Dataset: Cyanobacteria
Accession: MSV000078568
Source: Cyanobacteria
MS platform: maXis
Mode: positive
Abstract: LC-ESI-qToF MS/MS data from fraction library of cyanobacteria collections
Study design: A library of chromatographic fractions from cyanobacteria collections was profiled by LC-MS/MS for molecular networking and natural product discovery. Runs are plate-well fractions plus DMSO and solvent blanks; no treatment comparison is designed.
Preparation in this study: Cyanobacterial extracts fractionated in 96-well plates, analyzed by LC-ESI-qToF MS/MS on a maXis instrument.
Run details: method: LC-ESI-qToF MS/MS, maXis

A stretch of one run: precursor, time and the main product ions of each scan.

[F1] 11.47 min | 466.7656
```text
464.514 | 0.655
464.378 | 0.638
464.259 | 0.603
456.769 | 0.638
430.907 | 0.741
412.028 | 0.655
397.029 | 0.741
393.264 | 0.690
357.160 | 0.741
352.800 | 0.707
341.254 | 0.707
326.282 | 1.000
257.129 | 0.690
242.288 | 0.414
93.066 | 0.603
```

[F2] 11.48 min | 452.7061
```text
416.142 | 0.527
413.257 | 0.842
397.894 | 0.453
393.205 | 0.653
273.125 | 0.747
266.119 | 0.474
252.874 | 0.442
235.099 | 0.537
228.270 | 0.527
228.232 | 1.000
200.200 | 0.937
195.113 | 0.568
192.032 | 0.495
180.091 | 0.568
167.090 | 0.558
165.103 | 0.537
165.070 | 0.568
146.981 | 0.495
```

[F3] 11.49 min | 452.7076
```text
451.093 | 0.746
411.330 | 0.612
396.471 | 0.672
336.107 | 0.597
315.113 | 0.552
273.126 | 0.597
260.028 | 0.746
259.137 | 1.000
258.986 | 0.641
257.120 | 0.701
252.868 | 0.627
245.120 | 0.731
245.070 | 0.672
193.095 | 0.582
192.013 | 0.612
152.079 | 0.656
137.013 | 0.552
133.084 | 0.761
```

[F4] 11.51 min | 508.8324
```text
507.317 | 0.171
506.581 | 0.086
506.525 | 0.094
506.452 | 1.000
494.812 | 0.111
493.158 | 0.094
469.336 | 0.146
464.988 | 0.090
453.789 | 0.096
449.788 | 0.090
418.667 | 0.111
391.203 | 0.101
371.161 | 0.144
308.158 | 0.090
285.109 | 0.129
284.320 | 0.096
269.863 | 0.096
255.282 | 0.086
```

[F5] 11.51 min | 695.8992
```text
694.285 | 0.240
693.500 | 0.325
692.451 | 0.500
677.557 | 0.235
659.303 | 0.235
597.633 | 0.255
451.346 | 1.000
441.253 | 0.250
415.301 | 0.275
400.292 | 0.230
389.395 | 0.240
388.396 | 0.425
387.386 | 0.255
328.338 | 0.290
327.261 | 0.260
321.245 | 0.235
185.095 | 0.225
158.957 | 0.255
```

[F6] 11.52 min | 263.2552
```text
261.132 | 1.000
252.868 | 0.083
219.842 | 0.079
218.075 | 0.081
198.118 | 0.107
180.942 | 0.083
168.139 | 0.081
166.051 | 0.118
129.988 | 0.096
124.834 | 0.103
```

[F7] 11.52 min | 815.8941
```text
813.593 | 0.065
813.470 | 0.076
813.425 | 0.100
813.387 | 0.053
812.464 | 0.071
812.367 | 0.065
771.500 | 0.069
769.482 | 0.075
749.509 | 0.112
748.503 | 0.497
747.503 | 1.000
613.455 | 0.071
584.442 | 0.053
519.289 | 0.235
510.290 | 0.073
470.291 | 0.062
469.273 | 0.227
207.156 | 0.056
```

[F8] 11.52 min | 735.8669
```text
733.823 | 0.451
733.469 | 0.737
732.817 | 0.844
674.564 | 0.459
521.293 | 0.443
494.562 | 1.000
460.412 | 0.484
455.253 | 0.861
441.241 | 0.582
427.223 | 0.426
426.408 | 0.541
362.929 | 0.967
361.362 | 0.451
269.138 | 0.639
226.956 | 0.680
184.076 | 0.426
141.041 | 0.426
133.103 | 0.443
```

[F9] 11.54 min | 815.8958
```text
813.415 | 0.047
812.567 | 0.041
812.526 | 0.068
770.486 | 0.068
769.492 | 0.077
750.504 | 0.052
749.497 | 0.101
748.507 | 0.430
747.506 | 1.000
651.591 | 0.036
519.292 | 0.117
469.281 | 0.074
455.130 | 0.037
414.120 | 0.037
194.933 | 0.040
191.055 | 0.037
139.037 | 0.045
124.114 | 0.037
```

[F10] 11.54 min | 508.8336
```text
507.327 | 0.503
506.567 | 0.248
506.521 | 0.248
506.453 | 1.000
506.378 | 0.285
505.404 | 0.297
503.222 | 0.291
493.554 | 0.248
475.816 | 0.315
394.276 | 0.267
371.166 | 0.285
270.317 | 0.515
256.307 | 0.267
255.231 | 0.279
224.233 | 0.315
183.065 | 0.291
163.980 | 0.285
45.954 | 0.279
```

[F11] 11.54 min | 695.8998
```text
694.309 | 0.607
693.486 | 1.000
693.384 | 0.516
692.445 | 0.557
690.529 | 0.451
441.241 | 0.443
419.116 | 0.418
389.152 | 0.377
388.392 | 0.680
388.354 | 0.402
386.379 | 0.656
364.144 | 0.377
336.260 | 0.402
311.285 | 0.639
273.093 | 0.443
213.097 | 0.377
115.111 | 0.402
93.083 | 0.418
```

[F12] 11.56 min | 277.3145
```text
275.262 | 0.374
275.223 | 1.000
254.160 | 0.440
211.026 | 0.593
208.142 | 0.462
158.016 | 0.440
108.005 | 0.462
```

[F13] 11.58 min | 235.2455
```text
222.980 | 0.875
196.071 | 0.661
113.874 | 1.000
```

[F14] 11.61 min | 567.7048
```text
565.519 | 0.174
565.400 | 0.218
565.336 | 0.250
564.567 | 0.232
564.512 | 0.232
548.571 | 0.177
522.554 | 0.203
508.391 | 0.194
430.913 | 0.653
362.924 | 0.956
356.356 | 0.165
320.130 | 0.179
294.941 | 0.409
287.141 | 0.221
262.314 | 0.182
228.241 | 0.182
226.950 | 1.000
158.963 | 0.585
```

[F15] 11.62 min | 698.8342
```text
696.554 | 0.375
696.496 | 0.370
696.418 | 0.281
695.599 | 0.365
695.475 | 0.485
683.555 | 0.323
682.569 | 0.313
635.416 | 0.276
634.422 | 0.485
566.889 | 0.380
451.337 | 0.286
440.865 | 0.276
430.916 | 0.479
267.131 | 0.286
264.265 | 0.370
226.951 | 1.000
158.965 | 0.302
152.074 | 0.276
```

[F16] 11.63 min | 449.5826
```text
447.468 | 0.791
447.382 | 0.896
447.264 | 1.000
381.285 | 0.716
330.924 | 0.627
268.804 | 0.731
267.097 | 0.746
249.147 | 0.537
243.940 | 0.448
228.272 | 0.746
175.962 | 0.746
158.964 | 0.731
```

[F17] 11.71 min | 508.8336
```text
506.739 | 1.000
506.485 | 0.529
505.961 | 0.586
505.531 | 0.713
494.924 | 0.609
470.329 | 0.483
469.971 | 0.586
466.676 | 0.529
449.393 | 0.517
441.217 | 0.494
436.481 | 0.471
415.935 | 0.517
371.297 | 0.828
330.725 | 0.598
271.270 | 0.483
156.133 | 0.494
150.190 | 0.598
119.017 | 0.598
```

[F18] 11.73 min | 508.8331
```text
506.746 | 0.704
506.708 | 0.835
504.579 | 0.530
471.958 | 0.400
469.491 | 0.435
469.139 | 0.530
467.523 | 0.565
466.531 | 0.374
440.317 | 0.722
437.663 | 0.374
437.201 | 0.522
428.749 | 0.365
398.972 | 0.426
373.141 | 0.391
372.307 | 0.365
371.299 | 0.443
349.374 | 0.383
159.022 | 1.000
```

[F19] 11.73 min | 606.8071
```text
604.721 | 0.239
604.519 | 0.413
603.628 | 0.277
538.018 | 0.234
515.439 | 0.228
478.283 | 0.283
473.213 | 0.250
467.427 | 0.364
450.306 | 0.299
371.210 | 0.239
334.366 | 0.310
269.255 | 0.223
228.184 | 0.304
227.265 | 0.245
211.003 | 0.381
199.761 | 0.234
173.144 | 0.299
164.980 | 1.000
```

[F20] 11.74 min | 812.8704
```text
812.871 | 0.677
810.872 | 0.623
810.829 | 1.000
810.764 | 0.523
810.497 | 0.454
809.928 | 0.485
809.822 | 0.685
749.791 | 0.754
748.783 | 0.461
747.786 | 0.554
710.600 | 0.454
675.537 | 0.539
620.929 | 0.438
509.266 | 0.446
164.981 | 0.692
147.174 | 0.600
146.168 | 0.877
126.137 | 0.415
```

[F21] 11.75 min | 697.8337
```text
695.418 | 0.126
694.468 | 0.113
694.432 | 0.166
694.307 | 0.218
655.594 | 0.102
581.459 | 0.143
498.309 | 0.164
497.308 | 0.844
442.246 | 0.334
441.246 | 1.000
430.913 | 0.268
388.392 | 0.112
362.924 | 0.098
360.358 | 0.130
243.082 | 0.099
226.951 | 0.183
185.038 | 0.198
183.175 | 0.120
```

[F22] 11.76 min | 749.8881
```text
747.850 | 0.650
747.505 | 1.000
746.855 | 0.673
746.578 | 0.301
746.420 | 0.346
745.844 | 0.232
711.384 | 0.392
709.385 | 0.479
494.573 | 0.205
453.184 | 0.209
444.418 | 0.301
443.412 | 0.209
442.398 | 0.506
406.339 | 0.270
237.164 | 0.240
226.950 | 0.259
177.037 | 0.217
123.119 | 0.236
```

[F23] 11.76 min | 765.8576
```text
763.550 | 0.054
763.493 | 0.063
762.419 | 0.079
719.478 | 0.068
699.490 | 0.185
698.490 | 0.502
697.487 | 1.000
524.374 | 0.051
498.340 | 0.075
497.352 | 0.052
497.311 | 0.132
442.246 | 0.179
441.247 | 0.250
406.791 | 0.052
313.270 | 0.053
303.173 | 0.068
226.948 | 0.168
137.139 | 0.053
```

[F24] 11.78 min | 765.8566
```text
764.354 | 0.038
762.471 | 0.044
756.814 | 0.039
719.465 | 0.059
700.493 | 0.037
700.416 | 0.041
699.491 | 0.184
698.491 | 0.370
697.484 | 1.000
579.708 | 0.039
497.310 | 0.036
442.249 | 0.053
441.242 | 0.153
299.072 | 0.034
226.948 | 0.057
223.224 | 0.052
195.069 | 0.035
101.938 | 0.034
```

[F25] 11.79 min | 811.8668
```text
809.652 | 0.500
809.525 | 0.667
809.470 | 0.800
808.363 | 0.508
791.536 | 0.417
660.448 | 0.425
651.387 | 0.417
586.473 | 0.417
502.280 | 0.409
428.087 | 0.409
412.372 | 0.458
367.271 | 0.400
324.083 | 0.708
323.181 | 0.400
245.141 | 0.400
181.102 | 0.442
146.116 | 1.000
105.072 | 0.692
```

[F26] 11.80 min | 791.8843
```text
789.490 | 0.085
746.489 | 0.037
745.484 | 0.074
725.508 | 0.127
724.505 | 0.475
723.500 | 1.000
561.455 | 0.045
524.324 | 0.036
523.324 | 0.071
494.552 | 0.051
492.415 | 0.038
481.239 | 0.047
442.250 | 0.059
441.244 | 0.232
362.937 | 0.043
299.070 | 0.038
257.200 | 0.042
117.068 | 0.036
```

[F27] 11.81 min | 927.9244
```text
925.617 | 0.128
925.332 | 0.171
923.678 | 0.121
882.445 | 0.105
881.458 | 0.260
791.492 | 0.114
745.477 | 0.150
724.506 | 0.426
723.500 | 1.000
625.312 | 0.116
605.278 | 0.173
593.262 | 0.116
579.454 | 0.121
563.318 | 0.130
537.228 | 0.112
441.235 | 0.123
362.922 | 0.112
326.153 | 0.107
```

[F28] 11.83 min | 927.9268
```text
926.310 | 0.086
925.651 | 0.097
925.352 | 0.112
925.231 | 0.171
923.301 | 0.080
883.447 | 0.109
882.464 | 0.112
881.462 | 0.251
745.488 | 0.110
725.514 | 0.218
724.506 | 0.414
723.503 | 1.000
605.279 | 0.112
509.270 | 0.091
494.574 | 0.095
441.248 | 0.193
299.073 | 0.090
226.951 | 0.172
```

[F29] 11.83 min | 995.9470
```text
994.340 | 0.143
993.453 | 0.123
993.331 | 0.119
950.459 | 0.125
949.439 | 0.209
746.477 | 0.139
745.493 | 0.165
725.499 | 0.229
724.501 | 0.612
723.505 | 1.000
657.323 | 0.105
565.123 | 0.107
563.320 | 0.129
523.329 | 0.119
441.275 | 0.107
412.150 | 0.101
204.146 | 0.101
121.101 | 0.101
```

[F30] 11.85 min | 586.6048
```text
584.882 | 0.075
584.621 | 0.078
584.539 | 0.077
584.453 | 0.075
584.318 | 1.000
583.349 | 0.112
551.826 | 0.078
551.334 | 0.112
550.340 | 0.262
549.340 | 0.215
548.336 | 0.161
529.411 | 0.083
485.431 | 0.073
484.349 | 0.140
475.339 | 0.093
316.662 | 0.081
298.301 | 0.085
263.124 | 0.081
```

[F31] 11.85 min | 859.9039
```text
858.345 | 0.083
857.576 | 0.075
856.470 | 0.057
725.513 | 0.205
724.508 | 0.485
723.504 | 1.000
559.312 | 0.064
557.312 | 0.101
555.284 | 0.062
553.273 | 0.062
469.274 | 0.062
469.229 | 0.061
441.250 | 0.190
413.967 | 0.059
252.256 | 0.057
251.246 | 0.159
167.079 | 0.058
149.093 | 0.063
```

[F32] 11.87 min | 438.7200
```text
436.902 | 0.228
436.129 | 0.258
423.240 | 0.263
401.021 | 0.263
400.125 | 0.233
395.446 | 0.299
394.932 | 0.263
371.166 | 1.000
369.265 | 0.233
362.032 | 0.299
334.140 | 0.269
301.177 | 0.258
275.119 | 0.233
242.284 | 0.275
216.922 | 0.228
207.142 | 0.317
149.020 | 0.240
110.954 | 0.269
```

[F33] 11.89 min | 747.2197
```text
745.580 | 0.794
745.454 | 0.780
744.820 | 0.640
744.523 | 0.427
744.423 | 0.393
743.407 | 0.600
711.389 | 0.387
710.387 | 0.380
709.387 | 0.900
648.223 | 0.360
495.295 | 1.000
444.414 | 0.527
442.406 | 0.586
441.244 | 0.613
419.262 | 0.393
338.113 | 0.353
211.208 | 0.367
97.119 | 0.387
```

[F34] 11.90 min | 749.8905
```text
747.851 | 0.585
747.502 | 0.653
746.846 | 0.717
746.479 | 0.204
712.386 | 0.304
710.393 | 0.279
709.380 | 0.342
549.342 | 0.431
496.296 | 0.253
495.292 | 0.405
444.421 | 0.229
443.408 | 0.227
442.406 | 0.239
442.251 | 0.236
441.246 | 1.000
419.254 | 0.173
312.255 | 0.194
237.220 | 0.185
```

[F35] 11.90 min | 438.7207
```text
436.236 | 0.614
436.104 | 1.000
393.229 | 0.737
377.068 | 0.631
372.165 | 0.614
371.162 | 0.965
357.135 | 0.772
299.842 | 0.772
291.114 | 0.684
282.943 | 0.649
265.952 | 0.631
259.115 | 0.649
242.283 | 0.649
241.186 | 0.789
219.096 | 0.754
214.246 | 0.807
203.143 | 0.737
142.159 | 0.719
```

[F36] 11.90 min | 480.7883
```text
479.265 | 0.714
478.341 | 0.775
463.227 | 0.714
438.500 | 0.979
346.947 | 0.775
271.114 | 0.714
270.240 | 0.857
263.121 | 0.959
259.182 | 0.775
256.307 | 0.918
256.265 | 1.000
254.282 | 0.816
243.941 | 0.938
242.287 | 0.816
239.147 | 0.735
226.950 | 0.816
109.097 | 0.816
90.978 | 0.938
```

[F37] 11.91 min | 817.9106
```text
815.507 | 0.064
814.575 | 0.074
814.479 | 0.063
786.060 | 0.051
771.512 | 0.056
752.540 | 0.059
751.531 | 0.133
750.521 | 0.339
749.517 | 1.000
516.494 | 0.056
468.416 | 0.056
441.251 | 0.087
353.267 | 0.056
311.270 | 0.062
258.217 | 0.057
226.952 | 0.054
205.125 | 0.059
165.104 | 0.063
```

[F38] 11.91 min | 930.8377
```text
929.323 | 0.161
929.271 | 0.129
929.223 | 0.165
929.126 | 0.102
928.370 | 0.133
927.243 | 0.125
723.488 | 0.132
659.242 | 0.102
606.273 | 0.465
605.273 | 1.000
566.245 | 0.100
565.253 | 0.138
560.246 | 0.120
559.230 | 0.203
532.241 | 0.152
531.239 | 0.143
503.237 | 0.130
226.948 | 0.107
```

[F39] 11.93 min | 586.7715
```text
584.374 | 0.791
583.479 | 0.642
583.435 | 0.746
583.345 | 0.686
522.952 | 0.686
521.484 | 0.642
398.859 | 1.000
374.783 | 0.612
317.217 | 0.746
298.311 | 0.597
282.300 | 0.656
264.118 | 0.627
248.188 | 0.642
223.093 | 0.672
136.111 | 0.686
115.013 | 0.701
95.080 | 0.776
95.047 | 0.761
```

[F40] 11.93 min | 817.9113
```text
816.392 | 0.066
815.516 | 0.141
815.051 | 0.096
814.589 | 0.054
771.498 | 0.058
751.519 | 0.147
750.522 | 0.409
749.514 | 1.000
747.493 | 0.065
602.453 | 0.053
549.343 | 0.065
495.299 | 0.070
494.561 | 0.068
442.245 | 0.062
441.251 | 0.063
353.261 | 0.105
301.215 | 0.052
259.074 | 0.079
```

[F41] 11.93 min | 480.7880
```text
479.226 | 0.859
478.471 | 1.000
477.431 | 0.656
447.331 | 0.718
443.518 | 0.609
442.324 | 0.593
442.291 | 0.641
313.084 | 0.672
287.178 | 0.672
284.320 | 0.718
277.142 | 0.937
268.150 | 0.641
256.249 | 0.563
228.264 | 0.688
226.952 | 0.593
223.084 | 0.593
210.119 | 0.718
189.030 | 0.703
```

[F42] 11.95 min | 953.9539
```text
951.471 | 0.088
951.391 | 0.128
951.339 | 0.164
907.470 | 0.231
887.352 | 0.088
772.496 | 0.126
771.494 | 0.195
751.510 | 0.251
750.514 | 0.464
749.513 | 1.000
593.276 | 0.092
592.268 | 0.140
591.252 | 0.175
561.310 | 0.151
521.305 | 0.119
509.275 | 0.091
469.270 | 0.103
158.958 | 0.107
```

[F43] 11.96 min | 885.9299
```text
884.397 | 0.032
883.311 | 0.053
882.550 | 0.032
771.513 | 0.037
752.531 | 0.057
751.524 | 0.154
750.517 | 0.488
749.515 | 1.000
592.262 | 0.031
521.308 | 0.062
470.275 | 0.040
469.271 | 0.071
158.963 | 0.045
```

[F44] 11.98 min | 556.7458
```text
554.864 | 1.000
554.372 | 0.730
554.238 | 0.699
553.517 | 0.651
553.480 | 0.651
553.386 | 0.667
553.339 | 0.762
528.765 | 0.699
513.079 | 0.683
509.457 | 0.826
501.432 | 0.635
472.396 | 0.715
375.311 | 0.921
289.141 | 0.715
255.278 | 0.572
251.260 | 0.826
227.066 | 0.683
152.147 | 0.699
```

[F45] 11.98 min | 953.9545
```text
952.301 | 0.112
951.437 | 0.140
949.372 | 0.153
908.473 | 0.157
907.471 | 0.435
771.508 | 0.195
750.522 | 0.585
749.514 | 1.000
655.231 | 0.112
605.273 | 0.424
591.254 | 0.188
561.303 | 0.120
559.237 | 0.165
522.312 | 0.129
521.309 | 0.151
509.271 | 0.140
226.947 | 0.122
158.961 | 0.168
```

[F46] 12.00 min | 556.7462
```text
554.864 | 0.520
554.386 | 0.882
554.369 | 1.000
554.286 | 0.412
553.882 | 0.451
553.376 | 0.588
508.548 | 0.726
485.097 | 0.382
419.246 | 0.441
357.157 | 0.412
271.153 | 0.382
255.241 | 0.373
248.201 | 0.677
226.947 | 0.431
195.097 | 0.471
191.178 | 0.373
165.065 | 0.373
137.006 | 0.441
```

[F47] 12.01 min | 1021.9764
```text
1020.406 | 0.125
1020.273 | 0.125
1018.336 | 0.111
1017.745 | 0.097
989.352 | 0.093
976.478 | 0.129
975.463 | 0.299
751.528 | 0.109
750.518 | 0.305
749.518 | 1.000
575.539 | 0.104
561.296 | 0.108
531.272 | 0.106
420.138 | 0.109
399.214 | 0.093
313.825 | 0.100
294.215 | 0.100
226.944 | 0.131
```

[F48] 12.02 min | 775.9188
```text
773.939 | 0.414
773.878 | 0.323
773.855 | 0.450
773.783 | 0.400
772.767 | 0.877
772.692 | 0.277
761.395 | 0.250
675.591 | 0.241
652.794 | 0.241
636.655 | 0.327
522.794 | 0.323
522.508 | 0.250
521.500 | 1.000
496.480 | 0.791
495.471 | 0.441
332.191 | 0.255
125.139 | 0.232
70.878 | 0.273
```

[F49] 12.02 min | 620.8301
```text
618.766 | 0.674
618.641 | 0.562
618.592 | 0.483
617.696 | 0.854
617.655 | 1.000
602.771 | 0.460
584.671 | 0.517
564.695 | 0.494
551.606 | 0.483
549.868 | 0.494
520.757 | 0.640
384.241 | 0.505
381.445 | 0.494
353.180 | 0.449
289.281 | 0.517
243.262 | 0.550
151.090 | 0.550
111.117 | 0.539
```

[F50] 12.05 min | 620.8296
```text
618.874 | 0.685
618.703 | 0.728
617.745 | 0.598
617.657 | 0.739
604.708 | 0.771
595.557 | 0.620
584.549 | 0.511
583.687 | 1.000
576.226 | 0.500
556.687 | 0.565
529.453 | 0.576
346.369 | 0.489
295.043 | 0.489
227.041 | 0.620
205.208 | 0.576
153.105 | 0.630
130.031 | 0.532
108.997 | 0.478
```

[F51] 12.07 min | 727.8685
```text
726.300 | 0.217
725.559 | 0.192
725.506 | 0.971
725.466 | 0.341
725.421 | 0.273
725.317 | 0.247
725.185 | 0.331
724.510 | 0.487
724.379 | 0.344
698.497 | 0.247
698.453 | 0.201
686.440 | 0.461
685.438 | 1.000
673.267 | 0.182
663.448 | 0.305
657.357 | 0.188
416.388 | 0.205
286.245 | 0.247
```

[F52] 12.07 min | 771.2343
```text
769.445 | 0.713
769.141 | 0.488
768.463 | 0.449
768.401 | 0.442
767.503 | 0.496
700.424 | 1.000
638.949 | 0.387
634.873 | 0.550
634.405 | 0.457
498.900 | 0.682
495.290 | 0.783
468.412 | 0.628
453.411 | 0.419
413.208 | 0.395
362.929 | 0.636
322.091 | 0.442
311.263 | 0.605
226.947 | 0.907
```

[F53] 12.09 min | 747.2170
```text
744.831 | 0.400
744.463 | 0.197
710.377 | 0.193
709.380 | 0.286
522.597 | 0.200
522.306 | 0.414
521.306 | 0.424
497.305 | 0.831
494.573 | 0.410
472.295 | 0.210
469.275 | 1.000
442.397 | 0.766
441.262 | 0.193
362.926 | 0.241
310.246 | 0.303
285.240 | 0.414
200.948 | 0.272
186.049 | 0.200
```

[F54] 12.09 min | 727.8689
```text
726.251 | 0.199
725.771 | 0.323
725.035 | 0.187
724.765 | 0.545
724.666 | 0.173
708.859 | 0.158
687.688 | 0.256
686.684 | 0.418
685.682 | 1.000
663.696 | 0.231
662.676 | 0.386
661.672 | 0.467
586.734 | 0.216
538.585 | 0.170
363.346 | 0.158
313.382 | 0.231
227.033 | 0.219
203.095 | 0.161
```

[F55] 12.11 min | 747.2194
```text
745.689 | 0.152
744.925 | 0.118
743.743 | 0.131
711.629 | 0.125
710.643 | 0.152
709.646 | 0.331
521.493 | 0.383
497.479 | 0.161
494.739 | 0.150
493.465 | 0.120
477.561 | 0.125
470.464 | 0.184
469.445 | 1.000
466.694 | 0.127
309.357 | 0.150
243.019 | 0.118
175.080 | 0.154
88.060 | 0.116
```

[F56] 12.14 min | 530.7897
```text
528.652 | 0.149
528.545 | 0.311
528.350 | 0.121
524.848 | 0.135
487.809 | 0.124
477.123 | 0.127
424.125 | 0.118
419.119 | 0.146
396.888 | 0.132
393.332 | 0.118
391.889 | 0.118
368.157 | 0.124
362.928 | 0.300
346.110 | 0.138
283.087 | 0.121
226.950 | 1.000
158.960 | 0.185
112.037 | 0.135
```

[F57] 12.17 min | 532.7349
```text
530.528 | 1.000
530.458 | 0.106
530.376 | 0.103
530.323 | 0.091
529.389 | 0.084
526.883 | 0.063
518.567 | 0.059
492.430 | 0.058
428.236 | 0.060
383.244 | 0.060
362.927 | 0.069
353.310 | 0.056
318.793 | 0.056
226.948 | 0.279
172.852 | 0.058
164.077 | 0.060
161.126 | 0.060
158.961 | 0.087
```

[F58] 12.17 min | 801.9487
```text
800.344 | 0.419
799.551 | 0.372
799.494 | 0.458
798.463 | 0.419
790.389 | 0.372
728.532 | 0.473
637.432 | 0.372
522.316 | 0.597
521.307 | 0.969
498.902 | 0.535
494.561 | 0.434
492.425 | 0.612
449.371 | 0.426
430.909 | 0.667
234.262 | 0.411
226.951 | 1.000
203.052 | 0.737
122.094 | 0.411
```

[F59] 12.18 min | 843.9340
```text
841.672 | 0.145
841.507 | 0.213
841.484 | 0.195
841.420 | 0.162
841.361 | 0.129
841.155 | 0.154
840.508 | 0.200
839.559 | 0.129
797.508 | 0.134
777.542 | 0.265
776.540 | 0.930
775.534 | 1.000
733.773 | 0.127
637.415 | 0.224
571.308 | 0.129
519.291 | 0.162
498.318 | 0.173
226.954 | 0.272
```

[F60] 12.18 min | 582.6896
```text
580.634 | 1.000
580.382 | 0.486
580.344 | 0.682
544.247 | 0.448
536.574 | 0.617
524.597 | 0.411
492.547 | 0.589
365.170 | 0.448
362.928 | 0.467
298.273 | 0.402
296.324 | 0.477
296.191 | 0.402
284.290 | 0.411
283.288 | 0.421
248.201 | 0.523
243.947 | 0.430
226.959 | 0.430
222.158 | 0.523
```

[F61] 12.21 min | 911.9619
```text
910.354 | 0.188
909.643 | 0.152
909.402 | 0.233
909.338 | 0.294
908.486 | 0.113
908.370 | 0.146
907.437 | 0.079
777.543 | 0.143
776.535 | 0.583
775.530 | 1.000
712.348 | 0.079
638.287 | 0.084
637.411 | 0.086
636.310 | 0.101
591.263 | 0.173
559.221 | 0.091
452.119 | 0.083
362.923 | 0.124
```

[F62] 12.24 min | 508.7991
```text
507.256 | 0.440
506.567 | 0.700
492.469 | 0.590
425.182 | 0.430
397.808 | 0.430
395.422 | 0.520
302.304 | 0.450
284.292 | 1.000
273.794 | 0.470
270.102 | 0.410
256.266 | 0.860
255.295 | 0.410
249.199 | 0.480
236.242 | 0.410
208.206 | 0.670
207.101 | 0.410
196.991 | 0.480
153.126 | 0.400
```

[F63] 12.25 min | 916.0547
```text
914.378 | 0.116
913.359 | 0.139
912.383 | 0.109
711.506 | 0.090
638.325 | 0.126
637.301 | 0.211
609.215 | 0.078
593.271 | 0.087
592.263 | 0.519
591.263 | 1.000
561.251 | 0.086
560.241 | 0.078
559.235 | 0.323
532.240 | 0.114
531.237 | 0.186
515.254 | 0.120
301.262 | 0.085
216.916 | 0.103
```

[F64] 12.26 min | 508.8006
```text
507.231 | 0.270
506.682 | 0.966
505.422 | 0.253
453.937 | 0.275
441.390 | 0.309
404.140 | 0.275
399.294 | 0.298
397.329 | 0.281
372.258 | 0.399
371.249 | 1.000
361.238 | 0.264
265.326 | 0.275
256.324 | 0.674
255.309 | 0.315
251.179 | 0.298
227.003 | 0.281
200.247 | 0.388
159.003 | 0.303
```

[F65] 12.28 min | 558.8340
```text
556.601 | 1.000
556.480 | 0.053
524.295 | 0.059
510.674 | 0.046
509.667 | 0.046
498.658 | 0.048
482.933 | 0.057
352.978 | 0.046
279.261 | 0.053
255.719 | 0.056
239.291 | 0.046
229.084 | 0.055
207.146 | 0.048
205.123 | 0.047
201.169 | 0.046
186.222 | 0.057
159.005 | 0.045
57.001 | 0.065
```

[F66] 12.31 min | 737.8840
```text
735.843 | 0.798
735.704 | 0.535
735.210 | 0.535
734.836 | 0.886
667.687 | 0.570
582.709 | 0.465
537.603 | 0.474
522.847 | 0.500
509.557 | 0.798
495.823 | 0.684
470.508 | 0.623
469.502 | 0.877
442.465 | 0.623
441.463 | 0.491
363.101 | 0.737
227.058 | 1.000
190.017 | 0.482
107.136 | 0.474
```

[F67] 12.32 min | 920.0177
```text
652.169 | 0.564
651.592 | 0.582
622.579 | 0.934
609.570 | 0.545
605.557 | 0.612
604.556 | 0.836
591.539 | 0.824
579.563 | 0.873
578.566 | 1.000
563.547 | 0.576
549.520 | 0.867
536.497 | 0.527
535.521 | 0.606
535.489 | 0.673
507.511 | 0.509
506.515 | 0.800
477.498 | 0.812
227.059 | 0.582
```

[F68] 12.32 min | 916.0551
```text
916.046 | 0.642
913.813 | 0.863
776.919 | 0.344
651.606 | 0.323
637.600 | 0.393
622.577 | 0.417
604.557 | 0.417
591.543 | 0.537
578.567 | 0.625
563.533 | 1.000
549.520 | 0.449
536.498 | 0.354
535.490 | 0.488
519.523 | 0.488
503.480 | 0.340
491.475 | 0.347
477.489 | 0.326
227.060 | 0.326
```

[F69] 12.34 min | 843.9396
```text
843.945 | 0.186
842.112 | 0.083
841.970 | 0.110
841.917 | 0.110
840.920 | 0.236
800.853 | 0.115
777.929 | 0.116
776.909 | 0.237
775.902 | 1.000
542.657 | 0.089
519.580 | 0.083
500.570 | 0.088
498.548 | 0.107
420.275 | 0.096
227.058 | 0.080
159.040 | 0.096
155.048 | 0.119
139.109 | 0.100
```

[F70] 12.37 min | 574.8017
```text
574.794 | 1.000
572.846 | 0.092
557.791 | 0.068
541.656 | 0.073
536.812 | 0.089
535.407 | 0.068
531.777 | 0.102
527.515 | 0.072
482.501 | 0.080
453.414 | 0.070
440.259 | 0.078
396.452 | 0.072
383.217 | 0.070
305.047 | 0.070
288.983 | 0.070
260.079 | 0.072
175.191 | 0.076
166.174 | 0.091
```

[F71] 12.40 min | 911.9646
```text
911.966 | 0.100
909.858 | 0.170
909.789 | 0.146
908.090 | 0.076
839.925 | 0.088
777.912 | 0.122
776.912 | 0.497
775.909 | 1.000
571.592 | 0.093
523.861 | 0.087
521.499 | 0.075
499.669 | 0.079
497.552 | 0.152
335.415 | 0.082
326.260 | 0.079
234.225 | 0.081
227.058 | 0.109
188.235 | 0.073
```

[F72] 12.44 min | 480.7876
```text
480.781 | 1.000
479.021 | 0.059
475.490 | 0.062
459.679 | 0.061
441.497 | 0.061
281.278 | 0.083
266.757 | 0.106
266.251 | 0.081
244.226 | 0.058
243.236 | 0.075
229.230 | 0.056
222.224 | 0.087
217.203 | 0.073
```

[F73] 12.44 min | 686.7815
```text
684.856 | 0.896
684.755 | 0.753
683.760 | 0.974
683.402 | 0.584
648.019 | 0.623
645.760 | 0.714
618.796 | 0.857
547.775 | 1.000
441.518 | 0.766
390.405 | 0.675
227.061 | 0.636
214.262 | 0.649
191.174 | 0.662
188.236 | 0.779
186.177 | 0.597
181.209 | 0.662
175.120 | 0.597
143.002 | 0.857
```

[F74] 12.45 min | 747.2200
```text
747.209 | 1.000
745.199 | 0.245
744.813 | 0.234
743.855 | 0.173
709.727 | 0.320
681.887 | 0.173
680.868 | 0.231
609.163 | 0.242
532.112 | 0.159
521.558 | 0.142
495.814 | 0.206
466.385 | 0.128
458.255 | 0.128
443.385 | 0.134
311.155 | 0.128
227.060 | 0.161
196.190 | 0.131
190.127 | 0.161
```
